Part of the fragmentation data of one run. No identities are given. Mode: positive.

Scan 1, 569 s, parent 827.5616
827.5665 6
825.5870 4
823.5278 5
761.5865 16
760.5803 52
759.5782 100
648.4558 11
647.4501 16
536.3287 4
535.3219 5

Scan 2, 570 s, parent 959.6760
959.6795 100
849.5655 6
848.5587 5
847.5612 14
760.5814 5
759.5816 12
735.4219 5
391.2907 7

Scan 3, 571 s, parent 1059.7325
1059.7356 100
1057.7782 18
1056.7677 22
1000.7136 6
999.7062 7
887.5839 8
378.1271 6
377.1234 13
359.1151 7
313.1092 6

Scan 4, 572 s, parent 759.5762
649.4799 10
648.4772 43
647.4747 100
537.3549 4
536.3478 18
535.3461 49
518.3351 4
517.3360 6
423.2158 15
405.2034 6

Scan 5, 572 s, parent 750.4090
712.4091 13
711.4086 55
710.4121 49
709.4093 100
695.3734 4
694.3790 4
693.3760 11

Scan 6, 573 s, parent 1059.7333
1057.8123 69
1056.8024 100
1055.7937 24
1000.7454 23
999.7482 30
395.1460 19
377.1383 74
359.1279 28
349.1435 44
331.1313 26

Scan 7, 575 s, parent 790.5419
788.8775 100
788.4828 24
787.4584 33
774.0238 17
765.5163 22
765.1906 24
734.4934 17
701.4214 15
657.3914 41
198.9818 23

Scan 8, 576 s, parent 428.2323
428.2470 100

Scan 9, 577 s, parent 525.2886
523.2929 98
522.9685 22
522.8031 9
522.6307 25
522.3027 53
503.2799 11
494.7872 51
494.2891 100
493.2771 9
483.9512 11

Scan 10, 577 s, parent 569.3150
567.3242 74
566.9941 13
566.8315 11
566.6578 16
566.3245 17
547.6445 12
547.3102 18
538.8214 32
538.3173 100
226.9594 24

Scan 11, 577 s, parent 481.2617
479.2676 73
478.9477 18
478.7685 27
478.2733 56
459.2595 16
454.9321 13
450.7603 25
450.2628 100

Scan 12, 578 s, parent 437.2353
435.2382 81
434.2483 91
406.7336 90
406.2388 100

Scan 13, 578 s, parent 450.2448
425.5816 100

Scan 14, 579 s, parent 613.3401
611.6959 31
611.3571 62
611.0268 9
610.3557 8
592.0089 8
591.6736 23
591.3499 11
587.0145 10
582.8476 32
582.3423 100

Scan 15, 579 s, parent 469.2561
469.2545 100
467.2473 17

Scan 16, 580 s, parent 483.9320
483.9332 65
482.2681 22
481.2643 100
450.7487 14
450.2449 10
439.8979 6

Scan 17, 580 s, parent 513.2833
513.2837 100
511.2676 7

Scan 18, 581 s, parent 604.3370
604.3372 100
601.9927 5
601.6729 5

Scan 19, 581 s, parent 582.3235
582.3258 100
581.9926 5
581.3105 15

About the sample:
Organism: Pseudomonas fluorescens
MS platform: Bruker micrOTOF II
Study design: LC-MS/MS of a large collection of Pseudomonas fluorescens isolates from the wheat rhizosphere (UK). Each run is a different isolate; there is no treatment or control design.
Method: Bruker micrOTOF II LC-MS/MS
Setting: wheat rhizosphere
Project: Large Pseudomonas UK Collection
